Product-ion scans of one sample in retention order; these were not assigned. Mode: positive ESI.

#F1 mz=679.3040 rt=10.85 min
# Big peaks (> 30 %)
679.311
# Small peaks (≤ 10 %)
97.922 / 279.162 / 339.110 / 349.261 / 351.290 / 389.048 / 391.164 / 397.236 / 399.177 / 401.110 / 431.370 / 436.276 / 441.341 / 442.147 / 451.128 / 473.329 / 492.271 / 530.931 / 532.079 / 539.598 / 542.061 / 548.390 / 553.099 / 553.176 / 559.001 / 563.240 / 583.888 / 585.477 / 593.225 / 598.446 / 620.342 / 621.303 / 634.255 / 660.681 / 662.393

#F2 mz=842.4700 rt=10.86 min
# Big peaks (> 30 %)
842.476
# Mid-size peaks (10–30 %)
479.286 / 614.031 / 720.922 / 761.308 / 761.340 / 839.971
# Small peaks (≤ 10 %)
259.236 / 285.209 / 534.409 / 567.219 / 631.012 / 673.320 / 677.575 / 735.537 / 760.306 / 769.512 / 776.006 / 777.328 / 780.351 / 798.512 / 801.346 / 824.490 / 826.007 / 834.945

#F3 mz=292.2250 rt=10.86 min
# Big peaks (> 30 %)
91.059 / 95.085 / 95.095 / 106.075 / 107.082 / 109.099 / 149.132 / 153.066 / 173.022 / 179.090 / 222.132 / 223.127 / 224.087 / 224.155 / 235.123 / 236.145 / 236.155 / 246.138 / 249.162 / 250.151
# Mid-size peaks (10–30 %)
69.073 / 81.062 / 134.092 / 153.132 / 159.080 / 159.116 / 166.102 / 172.995 / 193.153 / 224.232 / 234.182 / 251.171 / 290.254

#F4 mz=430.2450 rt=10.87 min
# Big peaks (> 30 %)
95.080 / 107.084 / 128.961 / 133.105 / 139.057 / 151.074 / 171.083 / 182.905 / 184.068 / 189.052 / 201.128 / 225.193 / 246.128 / 249.197 / 261.014 / 273.089 / 282.192 / 292.226 / 294.198 / 301.114 / 311.277 / 335.148 / 367.233 / 385.226 / 389.210 / 390.226 / 390.324 / 412.113 / 413.302

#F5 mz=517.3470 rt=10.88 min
# Big peaks (> 30 %)
177.115 / 317.293 / 394.138 / 431.397 / 437.168 / 441.318 / 459.304 / 461.219 / 477.261
# Mid-size peaks (10–30 %)
107.966 / 125.116 / 132.097 / 136.116 / 155.067 / 178.118 / 207.093 / 249.099 / 265.051 / 271.180 / 295.136 / 300.099 / 320.061 / 338.199 / 371.242 / 379.357 / 394.160 / 417.290 / 444.221 / 458.348 / 499.460 / 503.314

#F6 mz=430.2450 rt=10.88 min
# Big peaks (> 30 %)
93.067 / 95.083 / 95.091 / 107.053 / 109.107 / 123.130 / 130.093 / 135.080 / 145.063 / 151.983 / 173.129 / 189.092 / 237.118 / 250.107 / 260.068 / 274.150 / 318.320 / 319.160 / 344.830 / 345.281 / 348.098 / 349.298 / 350.251 / 355.275 / 388.342 / 389.182 / 389.194 / 389.226 / 390.310 / 390.341 / 390.380 / 413.263 / 414.263

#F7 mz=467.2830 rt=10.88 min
# Big peaks (> 30 %)
385.180
# Mid-size peaks (10–30 %)
386.181

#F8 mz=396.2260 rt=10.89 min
# Big peaks (> 30 %)
135.044
# Mid-size peaks (10–30 %)
86.100 / 98.099 / 112.076 / 157.074 / 161.064 / 173.068
# Small peaks (≤ 10 %)
103.055 / 117.071 / 121.107 / 131.045 / 131.052 / 135.124 / 140.107 / 140.113 / 144.943 / 147.117 / 149.061 / 159.045 / 161.058 / 171.119 / 183.080 / 185.069 / 187.075 / 187.090 / 193.136 / 227.080 / 233.104 / 244.148 / 254.191 / 283.165 / 313.166 / 313.178 / 355.227 / 357.230 / 379.233

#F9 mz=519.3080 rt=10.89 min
# Big peaks (> 30 %)
397.138 / 438.160
# Mid-size peaks (10–30 %)
397.121 / 438.189 / 439.167
# Small peaks (≤ 10 %)
159.115 / 227.078 / 251.092 / 260.106 / 260.128 / 319.235 / 325.057 / 330.189 / 362.258 / 388.243 / 395.114 / 395.144 / 396.146 / 397.157 / 398.143 / 416.391 / 431.390 / 437.156 / 456.439 / 465.314 / 478.239 / 479.197 / 479.258

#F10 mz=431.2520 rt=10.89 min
# Big peaks (> 30 %)
100.117 / 149.025 / 163.028 / 169.127 / 234.994 / 243.129 / 256.146 / 283.082 / 292.193 / 343.104 / 350.356 / 351.008 / 373.288 / 374.746 / 385.376 / 390.223 / 390.367 / 390.382 / 391.163 / 401.850 / 413.384 / 415.307

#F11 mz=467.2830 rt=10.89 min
# Big peaks (> 30 %)
385.181
# Small peaks (≤ 10 %)
386.180 / 386.199

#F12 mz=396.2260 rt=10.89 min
# Big peaks (> 30 %)
98.096 / 112.081 / 135.044
# Mid-size peaks (10–30 %)
86.095 / 97.111 / 131.048 / 154.129 / 161.063 / 283.170
# Small peaks (≤ 10 %)
67.055 / 69.061 / 93.064 / 97.104 / 98.105 / 98.989 / 112.089 / 113.079 / 136.043 / 136.050 / 138.095 / 140.110 / 147.078 / 165.115 / 171.075 / 173.068 / 185.063 / 187.119 / 188.080 / 201.094 / 215.104 / 223.113 / 249.226 / 299.163 / 311.160 / 311.179 / 341.200

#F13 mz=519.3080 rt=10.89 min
# Big peaks (> 30 %)
397.136 / 438.162
# Mid-size peaks (10–30 %)
397.162 / 438.179 / 479.286
# Small peaks (≤ 10 %)
107.084 / 117.090 / 186.225 / 232.073 / 246.084 / 260.105 / 275.124 / 282.990 / 287.142 / 316.168 / 339.059 / 341.084 / 346.182 / 347.245 / 369.109 / 384.003 / 392.206 / 395.135 / 419.322 / 432.352 / 438.269 / 454.154 / 456.164 / 457.372 / 459.341 / 501.377

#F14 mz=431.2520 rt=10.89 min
# Big peaks (> 30 %)
93.072 / 138.104 / 145.108 / 189.058 / 208.130 / 214.084 / 218.051 / 224.124 / 243.119 / 243.138 / 285.195 / 287.191 / 303.242 / 304.278 / 312.285 / 327.295 / 332.171 / 350.231 / 352.070 / 355.337 / 381.227 / 386.357 / 390.381 / 391.207 / 426.708

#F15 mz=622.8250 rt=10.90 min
# Big peaks (> 30 %)
85.103 / 102.070 / 109.068 / 133.084 / 171.103 / 215.135 / 221.141 / 259.140 / 310.201 / 313.109 / 317.176 / 332.174 / 354.180 / 374.280 / 375.193 / 375.699 / 385.179 / 385.201 / 389.443 / 391.210 / 405.214 / 419.224 / 419.240 / 454.285 / 459.359 / 470.168 / 498.247 / 578.342 / 595.357 / 608.700
# Mid-size peaks (10–30 %)
242.079 / 422.784 / 571.444 / 608.682

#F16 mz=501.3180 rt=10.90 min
# Big peaks (> 30 %)
379.161
# Mid-size peaks (10–30 %)
443.344
# Small peaks (≤ 10 %)
113.100 / 140.066 / 143.089 / 149.027 / 247.220 / 285.176 / 307.306 / 318.128 / 331.213 / 364.229 / 385.184 / 387.221 / 398.293 / 409.285 / 418.215 / 444.338 / 459.402 / 473.319 / 493.340

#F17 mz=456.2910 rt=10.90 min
# Big peaks (> 30 %)
102.057 / 117.093 / 190.083 / 215.153 / 310.169 / 332.194 / 333.140 / 357.813 / 411.166 / 415.147 / 415.179 / 415.244 / 415.293 / 416.231
# Mid-size peaks (10–30 %)
71.084 / 74.097 / 77.037 / 103.051 / 121.101 / 135.080 / 165.119 / 177.165 / 193.076 / 219.139 / 228.201 / 231.088 / 238.183 / 259.049 / 296.158 / 315.154 / 327.137 / 330.204 / 349.165 / 351.149 / 373.914 / 439.291

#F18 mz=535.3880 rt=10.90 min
# Big peaks (> 30 %)
352.355 / 353.365
# Mid-size peaks (10–30 %)
89.059 / 352.371 / 353.378 / 406.339 / 475.307 / 517.391
# Small peaks (≤ 10 %)
96.921 / 105.069 / 111.083 / 123.113 / 124.078 / 133.082 / 164.925 / 195.101 / 240.125 / 274.131 / 321.144 / 352.239 / 360.710 / 408.167 / 413.219 / 416.322 / 431.199 / 441.224 / 444.077 / 448.240 / 454.258 / 455.353 / 478.300 / 494.230 / 501.377 / 518.294 / 519.246 / 519.370

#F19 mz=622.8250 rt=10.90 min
# Big peaks (> 30 %)
69.067 / 85.043 / 197.112 / 199.089 / 342.285 / 358.206 / 368.160 / 398.252 / 417.182 / 457.368 / 507.292 / 539.206 / 541.216 / 541.441 / 542.086 / 546.252 / 570.305 / 571.319 / 577.233 / 581.338 / 605.237
# Mid-size peaks (10–30 %)
103.051 / 117.073 / 293.219 / 323.203 / 386.189 / 455.218 / 489.419 / 499.556 / 552.325 / 569.440 / 585.304

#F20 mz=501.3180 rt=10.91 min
# Big peaks (> 30 %)
379.160 / 379.177
# Mid-size peaks (10–30 %)
215.154 / 284.277 / 313.267 / 386.176 / 420.198
# Small peaks (≤ 10 %)
87.047 / 113.103 / 177.115 / 184.094 / 247.042 / 276.235 / 289.199 / 295.155 / 295.193 / 301.144 / 310.138 / 329.174 / 347.257 / 357.243 / 359.257 / 369.268 / 385.176 / 397.147 / 402.161 / 429.462 / 438.340 / 442.306 / 457.261 / 467.309 / 478.211

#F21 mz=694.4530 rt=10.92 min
# Big peaks (> 30 %)
184.074 / 694.462

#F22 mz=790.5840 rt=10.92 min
# Big peaks (> 30 %)
133.089 / 591.359 / 773.560
# Mid-size peaks (10–30 %)
118.101 / 177.108 / 177.121 / 265.167 / 353.211 / 398.248 / 530.317 / 592.358 / 620.397 / 782.229
# Small peaks (≤ 10 %)
89.060 / 175.099 / 178.119 / 221.145 / 249.176 / 280.178 / 385.183 / 387.171 / 395.227 / 441.273 / 485.275 / 581.216 / 592.283 / 605.425 / 675.382 / 698.366 / 709.303 / 727.967 / 744.271 / 770.381 / 771.821 / 773.594 / 776.897

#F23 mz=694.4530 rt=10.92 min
# Big peaks (> 30 %)
184.074 / 694.462
# Small peaks (≤ 10 %)
185.081

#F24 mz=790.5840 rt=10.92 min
# Big peaks (> 30 %)
133.085 / 790.594
# Mid-size peaks (10–30 %)
177.112 / 177.125 / 221.138 / 591.349 / 591.367 / 723.479 / 773.563
# Small peaks (≤ 10 %)
89.061 / 131.077 / 133.097 / 179.122 / 249.036 / 265.166 / 266.164 / 288.919 / 309.188 / 309.208 / 312.206 / 315.297 / 336.246 / 397.246 / 487.312 / 499.124 / 574.345 / 592.361 / 592.380 / 656.425 / 663.337 / 664.572 / 669.041 / 674.356 / 723.977 / 773.589 / 774.554

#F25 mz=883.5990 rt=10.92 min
# Big peaks (> 30 %)
883.600
# Small peaks (≤ 10 %)
349.281 / 417.754 / 465.294 / 483.188 / 497.431 / 503.231 / 508.718 / 533.858 / 543.339 / 561.845 / 585.726 / 636.319 / 682.883 / 684.208 / 688.946 / 710.322 / 722.905 / 723.291 / 738.435 / 771.126 / 790.529 / 802.175 / 802.311 / 802.979 / 807.270 / 825.875 / 842.288 / 842.368 / 866.575

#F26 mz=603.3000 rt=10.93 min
# Big peaks (> 30 %)
69.072 / 110.107 / 190.077 / 329.854 / 335.115 / 391.285 / 400.172 / 415.238 / 415.295 / 419.061 / 439.079 / 483.363 / 483.380 / 506.363 / 506.599 / 551.031 / 586.298 / 598.985
# Mid-size peaks (10–30 %)
117.090 / 175.138 / 245.126 / 274.892 / 373.272 / 381.185 / 388.252 / 405.227 / 486.445 / 495.251 / 506.449 / 510.565 / 521.947 / 527.048 / 533.826 / 546.377 / 557.204 / 557.385

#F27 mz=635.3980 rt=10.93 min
# Big peaks (> 30 %)
165.084 / 189.133 / 190.094 / 326.160 / 333.223 / 334.915 / 375.236 / 401.134 / 431.333 / 464.953 / 484.219 / 539.406 / 547.340 / 578.819 / 590.251 / 611.991
# Mid-size peaks (10–30 %)
89.058 / 133.093 / 157.125 / 198.120 / 294.181 / 341.183 / 346.166 / 347.292 / 353.122 / 381.248 / 386.168 / 426.174 / 486.372 / 495.258 / 499.224 / 534.347 / 576.411 / 578.844 / 617.503 / 632.906

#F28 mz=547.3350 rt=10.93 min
# Big peaks (> 30 %)
89.059 / 113.116 / 133.096 / 174.094 / 223.195 / 291.069 / 293.199 / 312.160 / 325.041 / 353.172 / 360.914 / 373.309 / 433.248 / 466.117 / 487.152 / 488.336 / 501.087 / 529.374
# Mid-size peaks (10–30 %)
133.082 / 201.110 / 207.874 / 211.092 / 265.187 / 274.735 / 281.219 / 291.770 / 305.132 / 322.182 / 393.192 / 417.255 / 487.337 / 489.365 / 496.408 / 529.441

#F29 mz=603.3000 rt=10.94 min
# Big peaks (> 30 %)
69.071 / 232.103 / 251.189 / 318.123 / 351.150 / 385.176 / 390.201 / 413.230 / 416.268 / 425.325 / 436.210 / 481.188 / 483.359 / 484.380 / 500.762 / 504.281 / 518.127 / 521.123 / 523.406 / 543.427 / 568.455 / 581.817 / 591.945
# Mid-size peaks (10–30 %)
117.093 / 133.104 / 173.010 / 175.126 / 238.107 / 246.116 / 246.154 / 278.153 / 310.245 / 386.174 / 523.368 / 547.161 / 559.305

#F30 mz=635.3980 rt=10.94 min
# Big peaks (> 30 %)
81.075 / 115.083 / 177.117 / 226.174 / 331.225 / 349.337 / 364.292 / 367.329 / 371.168 / 373.235 / 391.289 / 419.350 / 421.272 / 424.176 / 447.275 / 454.797 / 468.303 / 494.350 / 495.392 / 495.415 / 505.176 / 551.365 / 554.223 / 556.452 / 560.727 / 573.465 / 575.365 / 583.342 / 589.663 / 594.294 / 607.416

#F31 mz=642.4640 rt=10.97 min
# Big peaks (> 30 %)
255.233
# Mid-size peaks (10–30 %)
256.239
# Small peaks (≤ 10 %)
89.059 / 133.085 / 256.225 / 642.472

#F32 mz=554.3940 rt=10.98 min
# Big peaks (> 30 %)
255.234
# Mid-size peaks (10–30 %)
256.233 / 256.243 / 390.711
# Small peaks (≤ 10 %)
133.082 / 133.088 / 239.221 / 241.170 / 241.900 / 245.109 / 253.035 / 283.174 / 284.202 / 299.261 / 309.283 / 333.775 / 364.832 / 374.234 / 385.174 / 387.308 / 421.817 / 424.275 / 429.274 / 446.977 / 451.142 / 471.342 / 482.230 / 488.192 / 488.204 / 494.451 / 502.349 / 511.311 / 515.346 / 516.329 / 537.467 / 544.637

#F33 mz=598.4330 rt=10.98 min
# Big peaks (> 30 %)
255.232
# Mid-size peaks (10–30 %)
256.238
# Small peaks (≤ 10 %)
290.083 / 371.221 / 522.314

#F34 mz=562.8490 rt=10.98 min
# Big peaks (> 30 %)
89.064 / 252.209 / 253.985 / 268.003 / 269.982 / 282.008 / 318.281 / 343.168 / 351.196 / 374.227 / 385.205 / 431.276 / 438.187 / 440.160 / 462.190 / 481.178 / 489.849 / 516.438 / 523.162 / 523.310 / 545.387 / 559.736
# Mid-size peaks (10–30 %)
101.058 / 105.073 / 211.933 / 274.176 / 380.036 / 430.214 / 443.735 / 517.191

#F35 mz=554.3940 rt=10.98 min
# Big peaks (> 30 %)
255.232
# Mid-size peaks (10–30 %)
256.247 / 301.235
# Small peaks (≤ 10 %)
89.054 / 114.140 / 129.088 / 217.056 / 256.236 / 266.186 / 318.208 / 326.049 / 326.302 / 340.909 / 355.039 / 372.167 / 382.354 / 387.179 / 389.355 / 413.216 / 414.036 / 423.219 / 437.220 / 487.191 / 491.339 / 501.421 / 508.753 / 514.215 / 515.172

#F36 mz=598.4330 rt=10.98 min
# Big peaks (> 30 %)
255.221 / 255.233 / 256.240
# Mid-size peaks (10–30 %)
256.227 / 283.181 / 371.222
# Small peaks (≤ 10 %)
89.057 / 89.067 / 131.096 / 133.088 / 212.956 / 221.135 / 243.125 / 254.241 / 256.266 / 315.169 / 318.270 / 381.209 / 385.195 / 399.282 / 400.259 / 401.746 / 410.302 / 417.212 / 428.734 / 458.373 / 459.773 / 482.271 / 493.370 / 495.976 / 508.212 / 510.374 / 513.325 / 515.142 / 543.197 / 582.545

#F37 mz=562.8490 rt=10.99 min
# Big peaks (> 30 %)
151.079 / 187.107 / 200.000 / 203.192 / 210.161 / 219.148 / 269.995 / 282.012 / 298.042 / 305.034 / 315.201 / 409.850 / 425.657 / 439.806 / 440.820 / 441.105 / 447.243 / 459.401 / 481.164 / 481.182 / 482.163 / 507.290
# Mid-size peaks (10–30 %)
98.100 / 140.104 / 167.066 / 167.148 / 170.123 / 176.153 / 251.189 / 267.991 / 340.079 / 399.134 / 405.238 / 412.353 / 440.155 / 459.336

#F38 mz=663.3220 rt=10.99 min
# Big peaks (> 30 %)
103.057 / 651.395

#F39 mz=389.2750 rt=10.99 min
# Big peaks (> 30 %)
81.070 / 134.949 / 138.103 / 192.132 / 192.141 / 192.150 / 274.216 / 274.228 / 389.271
# Mid-size peaks (10–30 %)
93.069 / 120.098 / 167.017 / 175.053 / 175.151 / 178.089 / 201.075 / 221.182 / 226.221 / 251.139 / 263.240 / 274.143 / 283.238 / 288.144 / 301.226 / 306.894 / 309.382 / 347.315 / 349.283 / 357.134

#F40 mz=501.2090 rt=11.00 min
# Big peaks (> 30 %)
135.086 / 295.176 / 379.148 / 379.163 / 406.132
# Mid-size peaks (10–30 %)
134.065 / 149.024 / 211.233 / 213.033 / 246.854 / 255.233 / 264.147 / 298.227 / 309.230 / 315.194 / 371.239 / 379.133 / 388.333 / 391.213 / 407.778 / 416.211 / 420.371 / 425.212 / 434.280 / 441.401 / 455.317 / 466.264 / 483.243 / 483.366

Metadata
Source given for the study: cover crops
Preparation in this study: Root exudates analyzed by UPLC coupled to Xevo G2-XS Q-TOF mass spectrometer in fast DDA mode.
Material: root exudate
Title: CoverCrop RootExudates LCMS/MS DDA
Repository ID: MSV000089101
